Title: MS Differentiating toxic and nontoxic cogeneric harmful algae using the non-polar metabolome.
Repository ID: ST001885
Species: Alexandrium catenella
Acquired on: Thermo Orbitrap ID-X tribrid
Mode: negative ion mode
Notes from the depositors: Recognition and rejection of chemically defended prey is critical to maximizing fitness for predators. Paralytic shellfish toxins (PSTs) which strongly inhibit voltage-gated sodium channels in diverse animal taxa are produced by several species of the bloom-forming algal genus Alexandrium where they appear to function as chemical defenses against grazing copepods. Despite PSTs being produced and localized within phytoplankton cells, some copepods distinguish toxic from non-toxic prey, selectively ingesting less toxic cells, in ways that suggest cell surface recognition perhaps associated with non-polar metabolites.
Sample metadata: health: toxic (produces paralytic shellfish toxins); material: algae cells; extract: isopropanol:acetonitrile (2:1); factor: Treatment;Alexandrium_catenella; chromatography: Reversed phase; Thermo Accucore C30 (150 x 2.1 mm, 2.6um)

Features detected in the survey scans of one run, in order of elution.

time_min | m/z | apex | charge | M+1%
3.35 | 423.007 | 9.7e4 | - | -
3.35 | 387.026 | 9.4e4 | - | -
3.35 | 487.020 | 9.3e4 | - | -
3.35 | 934.627 | 8.0e4 | - | -
3.35 | 860.590 | 7.6e4 | - | -
3.36 | 767.495 | 4.4e5 | 1 | 38
3.36 | 646.490 | 2.7e5 | 1 | 40
3.36 | 763.467 | 1.3e5 | 1 | 44
3.36 | 355.019 | 1.2e5 | - | -
3.36 | 401.005 | 7.1e4 | - | -
3.36 | 843.527 | 3.3e5 | 1 | 46
3.36 | 625.422 | 2.0e5 | 1 | 53
3.36 | 1559.067 | 1.4e5 | 1 | 91
3.36 | 276.992 | 9.5e4 | - | -
3.36 | 505.011 | 9.5e4 | - | -
3.36 | 952.539 | 9.2e4 | - | -
3.36 | 437.023 | 8.7e4 | - | -
3.36 | 209.004 | 8.2e4 | - | -
3.37 | 667.479 | 2.6e5 | 1 | 39
3.37 | 341.004 | 1.3e5 | - | -
3.37 | 985.519 | 1.3e5 | 1 | 60
3.37 | 1000.538 | 1.1e5 | - | -
3.37 | 469.030 | 9.8e4 | - | -
3.37 | 226.995 | 9.2e4 | - | -
3.37 | 419.032 | 8.2e4 | - | -
3.37 | 451.039 | 8.2e4 | - | -
3.37 | 999.534 | 7.5e4 | - | -
3.38 | 1001.514 | 2.6e5 | 1 | 71
3.38 | 718.466 | 2.0e5 | - | -
3.38 | 643.479 | 1.2e5 | 1 | 34
3.38 | 791.543 | 1.2e5 | 1 | 63
3.38 | 455.014 | 9.5e4 | - | -
3.38 | 734.498 | 8.2e4 | - | -
3.38 | 1030.567 | 7.5e4 | - | -
3.38 | 693.494 | 7.2e4 | - | -
3.38 | 433.012 | 7.1e4 | - | -
3.39 | 855.488 | 4.0e5 | 1 | 42
3.39 | 1183.909 | 3.8e5 | 1 | 85
3.39 | 790.524 | 2.1e5 | 1 | 50
3.39 | 568.494 | 1.5e5 | 1 | 27
3.39 | 822.529 | 1.3e5 | - | -
3.39 | 1576.009 | 1.1e5 | 1 | 86
3.39 | 583.038 | 8.3e4 | - | -
3.39 | 927.537 | 8.3e4 | - | -
3.39 | 305.023 | 8.2e4 | - | -
3.39 | 831.538 | 7.9e4 | 1 | 51
3.39 | 250.995 | 7.5e4 | - | -
3.39 | 349.011 | 7.4e4 | - | -
3.39 | 1095.632 | 7.3e4 | - | -
3.39 | 923.475 | 6.9e4 | - | -
3.40 | 817.511 | 1.2e5 | 1 | 46
3.40 | 861.585 | 8.8e4 | - | -
3.40 | 639.438 | 8.0e4 | - | -
3.40 | 798.574 | 8.0e4 | - | -
3.40 | 315.007 | 7.0e4 | - | -
3.41 | 458.397 | 3.5e5 | 1 | 27
3.41 | 687.469 | 2.9e5 | 1 | 36
3.41 | 651.484 | 2.2e5 | 1 | 45
3.41 | 159.975 | 2.0e5 | - | -
3.41 | 1006.578 | 1.3e5 | 1 | 52
3.41 | 846.537 | 1.0e5 | - | -
3.41 | 156.981 | 8.5e4 | - | -
3.41 | 725.500 | 8.1e4 | - | -
3.41 | 242.987 | 7.5e4 | - | -
3.41 | 244.986 | 7.3e4 | - | -
3.41 | 579.416 | 6.8e4 | - | -
3.42 | 509.395 | 4.5e5 | 1 | 31
3.42 | 949.535 | 2.8e5 | 1 | 55
3.42 | 595.505 | 2.5e5 | 1 | 43
3.42 | 847.569 | 1.8e5 | 1 | 55
3.42 | 993.663 | 1.4e5 | 1 | 60
3.42 | 1009.587 | 1.3e5 | 1 | 80
3.42 | 533.389 | 1.2e5 | - | -
3.42 | 259.002 | 1.1e5 | - | -
3.42 | 965.565 | 1.0e5 | 1 | 59
3.42 | 573.419 | 9.5e4 | - | -
3.42 | 358.994 | 8.3e4 | - | -
3.42 | 449.023 | 7.5e4 | - | -
3.42 | 194.989 | 7.1e4 | - | -
3.42 | 909.556 | 7.0e4 | - | -
3.43 | 639.531 | 4.5e5 | 1 | 43
3.43 | 1283.701 | 4.0e5 | 1 | 71
3.43 | 792.563 | 3.4e5 | 1 | 52
3.43 | 654.487 | 1.6e5 | - | -
3.43 | 308.998 | 1.2e5 | - | -
3.43 | 878.600 | 1.1e5 | - | -
3.43 | 614.446 | 9.7e4 | - | -
3.43 | 744.482 | 8.5e4 | - | -
3.43 | 732.503 | 8.0e4 | - | -
3.43 | 956.596 | 7.9e4 | 1 | 66
3.43 | 537.018 | 7.7e4 | - | -
3.43 | 1003.564 | 7.6e4 | - | -
3.43 | 841.512 | 7.5e4 | - | -
3.43 | 778.493 | 7.5e4 | - | -
3.43 | 587.013 | 7.3e4 | - | -
3.43 | 824.590 | 6.9e4 | 1 | 68
3.44 | 813.516 | 3.6e5 | 1 | 48
3.44 | 507.479 | 2.8e5 | 1 | 30
3.44 | 1193.718 | 1.3e5 | 1 | 76
3.44 | 769.562 | 1.2e5 | - | -
3.44 | 822.538 | 1.1e5 | - | -
3.44 | 792.527 | 9.4e4 | - | -
3.44 | 440.998 | 7.2e4 | - | -
3.45 | 199.805 | 3.2e5 | - | -
3.45 | 819.538 | 2.0e5 | 1 | 37
3.45 | 811.464 | 1.3e5 | 1 | 44
3.46 | 821.554 | 2.5e5 | 1 | 45
3.46 | 835.569 | 1.8e5 | 1 | 70
3.46 | 1537.049 | 1.4e5 | 1 | 88
3.46 | 1079.286 | 8.6e4 | - | -
3.46 | 760.514 | 8.4e4 | - | -
3.47 | 1161.892 | 3.9e5 | - | -
3.47 | 1163.899 | 1.2e5 | - | -
3.47 | 1145.649 | 9.5e4 | - | -
3.48 | 809.490 | 1.7e5 | 1 | 60
3.48 | 772.559 | 8.0e4 | - | -
3.48 | 808.495 | 6.9e4 | - | -
3.48 | 1015.529 | 3.4e5 | 1 | 75
3.48 | 1614.028 | 2.2e5 | 1 | 74
3.48 | 771.546 | 2.1e5 | - | -
3.48 | 1145.682 | 2.0e5 | 1 | 56
3.48 | 759.491 | 2.0e5 | - | -
3.48 | 600.466 | 1.5e5 | - | -
3.48 | 889.616 | 1.5e5 | - | -
3.48 | 760.482 | 1.1e5 | - | -
3.49 | 1732.038 | 2.6e5 | 1 | 90
3.49 | 877.580 | 2.3e5 | 1 | 77
3.49 | 1553.956 | 1.5e5 | 1 | 108
3.49 | 724.573 | 1.4e5 | - | -
3.49 | 231.932 | 1.3e5 | - | -
3.49 | 777.252 | 1.1e5 | - | -
3.49 | 753.978 | 1.1e5 | - | -
3.49 | 1445.059 | 1.0e5 | - | -
3.50 | 869.516 | 3.9e5 | 1 | 28
3.50 | 1505.007 | 2.3e5 | - | -
3.50 | 966.668 | 2.2e5 | 1 | 47
3.50 | 1504.003 | 1.5e5 | - | -
3.50 | 590.445 | 9.4e4 | - | -
3.50 | 721.450 | 7.2e4 | - | -
3.51 | 813.481 | 3.5e5 | 1 | 51
3.51 | 717.495 | 3.4e5 | 1 | 54
3.51 | 1162.895 | 3.1e5 | - | -
3.51 | 173.435 | 2.7e5 | - | -
3.51 | 225.008 | 1.6e5 | - | -
3.51 | 770.497 | 1.6e5 | - | -
3.51 | 1720.989 | 1.5e5 | - | -
3.51 | 1027.566 | 1.4e5 | 1 | 70
3.51 | 1191.773 | 1.4e5 | 1 | 49
3.51 | 763.467 | 1.2e5 | - | -
3.51 | 812.485 | 1.0e5 | - | -
3.52 | 748.514 | 3.3e5 | 1 | 61
3.52 | 1366.977 | 2.2e5 | 1 | 56
3.52 | 1513.998 | 1.7e5 | 1 | 143
3.52 | 730.475 | 1.1e5 | - | -
3.52 | 913.513 | 8.9e4 | - | -
3.52 | 170.833 | 8.5e4 | - | -
3.52 | 1653.987 | 8.5e4 | - | -
3.52 | 732.483 | 8.1e4 | - | -
3.52 | 725.577 | 7.1e4 | - | -
3.53 | 819.527 | 2.9e5 | 1 | 36
3.53 | 851.564 | 2.2e5 | 1 | 50
3.53 | 933.502 | 2.2e5 | 1 | 46
3.53 | 1557.990 | 1.5e5 | 1 | 93
3.53 | 1237.778 | 1.4e5 | 1 | 86
3.53 | 739.500 | 1.3e5 | - | -
3.53 | 536.433 | 1.1e5 | - | -
3.53 | 467.014 | 9.5e4 | - | -
3.53 | 1506.009 | 8.3e4 | - | -
3.54 | 891.530 | 3.3e5 | 1 | 54
3.54 | 1842.133 | 1.6e5 | 1 | 105
3.54 | 549.433 | 1.2e5 | - | -
3.54 | 737.405 | 1.2e5 | - | -
3.54 | 774.529 | 1.1e5 | - | -
3.54 | 812.501 | 7.2e4 | - | -
3.54 | 417.000 | 7.2e4 | - | -
3.55 | 673.456 | 3.9e5 | 1 | 39
3.55 | 751.473 | 1.7e5 | - | -
3.56 | 1625.102 | 1.9e5 | 1 | 105
3.56 | 1189.636 | 1.3e5 | 1 | 66
3.56 | 1495.059 | 7.6e4 | - | -
3.57 | 874.536 | 3.0e5 | 1 | 42
3.57 | 869.542 | 2.7e5 | 1 | 45
3.57 | 467.422 | 2.3e5 | 1 | 42
3.57 | 625.422 | 1.0e5 | - | -
3.57 | 933.539 | 8.9e4 | - | -
3.57 | 1075.636 | 8.2e4 | - | -
3.58 | 1981.266 | 1.6e5 | 1 | 100
3.58 | 1010.658 | 1.2e5 | 1 | 71
3.58 | 639.438 | 1.0e5 | - | -
3.58 | 970.612 | 7.9e4 | - | -
3.58 | 698.477 | 7.7e4 | - | -
3.58 | 1651.118 | 7.1e4 | 1 | 111
3.59 | 951.235 | 2.9e5 | 1 | 87
3.59 | 972.604 | 1.8e5 | 1 | 74
3.59 | 894.587 | 1.2e5 | 1 | 58
3.59 | 1764.234 | 1.0e5 | 1 | 133
3.59 | 1504.150 | 9.3e4 | 1 | 93
3.59 | 1851.226 | 6.9e4 | 1 | 131
3.60 | 1634.192 | 2.3e5 | 1 | 88
3.60 | 766.524 | 2.1e5 | 1 | 44
3.60 | 842.561 | 1.7e5 | 1 | 56
3.60 | 701.500 | 1.4e5 | 1 | 64
3.60 | 985.602 | 8.6e4 | - | -
3.60 | 1741.137 | 7.9e4 | 1 | 153
3.60 | 764.545 | 7.0e4 | - | -
3.61 | 1611.096 | 9.8e4 | 1 | 101
3.62 | 817.514 | 2.3e5 | - | -
3.62 | 1526.135 | 1.1e5 | 1 | 90
3.62 | 930.632 | 1.0e5 | 1 | 64
3.62 | 499.431 | 1.0e5 | - | -
3.63 | 837.498 | 1.9e5 | 1 | 67
3.63 | 905.544 | 1.1e5 | 1 | 92
3.64 | 1149.735 | 4.2e5 | 1 | 68
3.64 | 949.506 | 1.9e5 | 1 | 74
3.64 | 1633.079 | 1.8e5 | 1 | 99
3.64 | 804.584 | 1.1e5 | 1 | 57
3.64 | 985.508 | 1.1e5 | - | -
3.64 | 351.008 | 7.8e4 | - | -
3.64 | 1358.840 | 7.8e4 | - | -
3.65 | 910.536 | 4.2e5 | 1 | 52
3.65 | 786.530 | 4.0e5 | 1 | 62
3.65 | 1548.118 | 1.7e5 | 1 | 87
3.65 | 813.548 | 1.5e5 | 1 | 53
3.65 | 818.518 | 1.1e5 | - | -
3.65 | 806.542 | 9.5e4 | - | -
3.66 | 826.533 | 2.3e5 | 1 | 43
3.66 | 777.489 | 2.0e5 | 1 | 57
3.66 | 696.542 | 1.6e5 | 1 | 42
3.66 | 702.472 | 1.2e5 | - | -
3.66 | 853.568 | 7.3e4 | - | -
3.67 | 833.554 | 3.3e5 | 1 | 59
3.67 | 660.461 | 2.9e5 | 1 | 35
3.67 | 662.500 | 1.7e5 | 1 | 44
3.67 | 907.535 | 1.3e5 | 1 | 58
3.67 | 433.263 | 1.3e5 | - | -
3.67 | 1327.689 | 7.6e4 | - | -
3.67 | 524.433 | 7.1e4 | - | -
3.68 | 723.465 | 4.3e5 | 1 | 32
3.68 | 795.527 | 1.1e5 | - | -
3.68 | 683.485 | 1.0e5 | - | -
3.68 | 679.458 | 9.9e4 | - | -
3.68 | 700.492 | 8.9e4 | - | -
3.68 | 949.534 | 8.7e4 | 1 | 78
3.68 | 722.469 | 8.3e4 | - | -
3.68 | 1045.577 | 8.0e4 | - | -
3.68 | 823.478 | 7.4e4 | - | -
3.68 | 209.004 | 7.2e4 | - | -
3.69 | 835.569 | 3.4e5 | 1 | 64
3.69 | 455.422 | 1.8e5 | - | -
3.69 | 467.422 | 1.7e5 | - | -
3.69 | 479.091 | 8.4e4 | - | -
3.69 | 716.487 | 8.1e4 | - | -
3.69 | 1051.583 | 8.0e4 | - | -
3.69 | 779.543 | 7.4e4 | - | -
3.69 | 174.956 | 7.1e4 | - | -
3.69 | 1065.582 | 7.0e4 | 1 | 71
3.70 | 849.585 | 4.1e5 | 1 | 61
3.70 | 931.523 | 3.9e5 | 1 | 69
3.70 | 913.498 | 2.3e5 | 1 | 45
3.70 | 727.516 | 2.3e5 | 1 | 46
3.70 | 1093.302 | 2.1e5 | 1 | 38
3.70 | 897.589 | 1.9e5 | 1 | 79
3.70 | 811.498 | 1.7e5 | 1 | 55
3.70 | 1361.919 | 1.7e5 | 1 | 110
3.70 | 847.569 | 1.6e5 | 1 | 63
3.70 | 794.543 | 1.3e5 | - | -
3.70 | 653.511 | 9.3e4 | - | -
3.70 | 513.465 | 7.6e4 | - | -
3.70 | 934.542 | 7.0e4 | - | -
3.71 | 693.429 | 3.7e5 | 1 | 55
3.71 | 815.453 | 2.8e5 | 1 | 51
3.71 | 770.498 | 2.0e5 | 1 | 42
3.71 | 562.447 | 1.7e5 | 1 | 49
3.71 | 958.612 | 1.7e5 | 1 | 51
3.71 | 686.477 | 1.2e5 | - | -
3.71 | 874.524 | 8.8e4 | 1 | 70
3.71 | 368.999 | 8.6e4 | - | -
3.71 | 993.596 | 7.3e4 | - | -
3.72 | 299.099 | 3.7e5 | - | -
3.72 | 293.176 | 2.4e5 | 1 | 25
3.72 | 345.104 | 2.1e5 | - | -
3.72 | 664.516 | 1.8e5 | 1 | 55
3.72 | 806.498 | 1.7e5 | 1 | 50
3.72 | 821.482 | 1.6e5 | 1 | 42
3.72 | 1239.652 | 1.4e5 | 1 | 71
3.72 | 695.525 | 1.4e5 | 1 | 58
3.72 | 720.448 | 1.1e5 | 1 | 52
3.72 | 159.975 | 1.1e5 | - | -
3.72 | 173.435 | 1.0e5 | - | -
3.72 | 814.456 | 8.8e4 | - | -
3.72 | 300.992 | 7.9e4 | - | -
3.72 | 565.011 | 7.5e4 | - | -
3.72 | 381.337 | 7.2e4 | - | -
3.72 | 336.993 | 7.0e4 | - | -
3.72 | 903.596 | 6.8e4 | - | -
3.72 | 582.473 | 2.3e5 | 1 | 32
3.72 | 842.579 | 1.5e5 | - | -
3.72 | 933.539 | 1.4e5 | - | -
3.72 | 608.246 | 1.3e5 | - | -
3.72 | 487.020 | 1.0e5 | - | -
3.72 | 469.030 | 9.6e4 | - | -
3.72 | 863.601 | 8.8e4 | - | -
3.72 | 565.360 | 8.6e4 | - | -
3.72 | 616.461 | 8.2e4 | - | -
3.72 | 226.995 | 7.9e4 | - | -
3.72 | 180.989 | 7.3e4 | - | -
3.73 | 841.547 | 1.3e5 | 1 | 58
3.73 | 626.482 | 1.2e5 | - | -
3.73 | 1031.560 | 1.1e5 | 1 | 86
3.73 | 861.499 | 1.1e5 | - | -
3.73 | 358.994 | 9.4e4 | - | -
3.73 | 445.012 | 7.3e4 | - | -
3.73 | 481.013 | 6.9e4 | - | -
3.74 | 816.519 | 4.4e5 | 1 | 61
3.74 | 1009.612 | 1.9e5 | 1 | 73
3.74 | 715.500 | 1.4e5 | - | -
3.74 | 902.637 | 9.0e4 | 1 | 67
3.74 | 787.471 | 8.5e4 | - | -
3.74 | 809.498 | 8.1e4 | 1 | 79
3.74 | 1043.561 | 7.2e4 | - | -
3.74 | 933.504 | 7.0e4 | - | -
3.75 | 719.483 | 3.4e5 | 1 | 42
3.75 | 1071.633 | 2.7e5 | 1 | 51
3.75 | 887.514 | 1.6e5 | 1 | 54
3.75 | 391.001 | 1.1e5 | - | -
3.75 | 843.582 | 7.7e4 | - | -
3.75 | 341.145 | 7.2e4 | - | -
3.76 | 751.421 | 3.6e5 | 1 | 43
3.76 | 811.479 | 3.2e5 | 1 | 44
3.76 | 1304.000 | 2.6e5 | 1 | 76
3.76 | 815.532 | 1.9e5 | 1 | 57
3.76 | 714.491 | 1.8e5 | - | -
3.76 | 635.453 | 1.5e5 | 1 | 50
3.76 | 231.932 | 8.3e4 | - | -
3.76 | 651.026 | 8.0e4 | - | -
3.77 | 1027.583 | 4.1e5 | 1 | 45
3.77 | 765.516 | 2.8e5 | 1 | 56
3.77 | 1566.093 | 2.4e5 | 1 | 109
3.77 | 732.482 | 2.3e5 | 1 | 37
3.77 | 949.567 | 1.4e5 | 1 | 60
3.77 | 699.465 | 1.3e5 | 1 | 46
3.77 | 1031.635 | 1.0e5 | 1 | 85
3.77 | 748.498 | 9.5e4 | - | -
3.77 | 455.014 | 9.3e4 | - | -
3.77 | 483.009 | 8.1e4 | - | -
3.77 | 418.996 | 6.8e4 | - | -
3.78 | 630.474 | 4.3e5 | 1 | 37
3.78 | 830.535 | 1.7e5 | 1 | 54
3.78 | 914.588 | 1.0e5 | - | -
3.78 | 173.435 | 9.7e4 | - | -
3.78 | 698.461 | 9.1e4 | - | -
3.79 | 1451.093 | 2.9e5 | 1 | 108
3.79 | 1097.649 | 2.3e5 | 1 | 71
3.79 | 639.495 | 1.3e5 | - | -
3.80 | 1759.194 | 3.4e5 | 1 | 109
3.81 | 667.469 | 7.5e4 | - | -
3.82 | 914.589 | 1.1e5 | - | -
3.82 | 785.557 | 8.2e4 | - | -
3.82 | 1608.176 | 7.6e4 | - | -
3.83 | 835.570 | 2.9e5 | 1 | 37
3.83 | 837.652 | 9.9e4 | - | -
3.83 | 785.567 | 8.3e4 | 1 | 43
3.83 | 999.498 | 7.3e4 | - | -
3.84 | 851.624 | 9.3e4 | - | -
3.84 | 879.595 | 2.9e5 | 1 | 65
3.84 | 784.574 | 1.6e5 | 1 | 61
3.84 | 173.436 | 1.4e5 | - | -
3.84 | 473.005 | 7.9e4 | - | -
3.85 | 719.495 | 3.3e5 | 1 | 41
3.85 | 836.564 | 1.8e5 | 1 | 51
3.85 | 784.562 | 1.2e5 | - | -
3.85 | 716.487 | 9.8e4 | - | -
3.85 | 538.449 | 9.7e4 | - | -
3.85 | 1593.155 | 9.7e4 | 1 | 79
3.85 | 1544.162 | 9.5e4 | 1 | 115
3.85 | 795.565 | 8.0e4 | - | -
3.87 | 720.490 | 4.4e5 | 1 | 30
3.87 | 746.542 | 1.6e5 | 1 | 49
3.87 | 776.517 | 1.1e5 | 1 | 53
3.87 | 1712.180 | 9.6e4 | 1 | 115
3.87 | 1519.087 | 9.3e4 | 1 | 117
3.87 | 593.432 | 8.7e4 | - | -
3.87 | 958.575 | 7.4e4 | - | -
3.88 | 1505.071 | 1.1e5 | 1 | 85
3.88 | 731.505 | 7.0e4 | - | -
3.89 | 808.559 | 1.5e5 | 1 | 39
3.89 | 1670.207 | 1.1e5 | 1 | 106
3.89 | 173.436 | 1.0e5 | - | -
3.89 | 926.621 | 7.9e4 | - | -
3.89 | 577.462 | 7.2e4 | 1 | 55
3.90 | 639.495 | 3.4e5 | 1 | 44
3.90 | 983.503 | 2.7e5 | 1 | 65
3.90 | 1772.225 | 1.2e5 | 1 | 74
3.91 | 1543.084 | 2.4e5 | 1 | 73
3.91 | 795.518 | 1.6e5 | 1 | 62
3.92 | 631.334 | 2.0e5 | 1 | 40
3.92 | 770.579 | 1.5e5 | 1 | 56
3.92 | 637.516 | 8.1e4 | - | -
3.93 | 749.480 | 1.6e5 | 1 | 54
3.93 | 736.493 | 1.2e5 | - | -
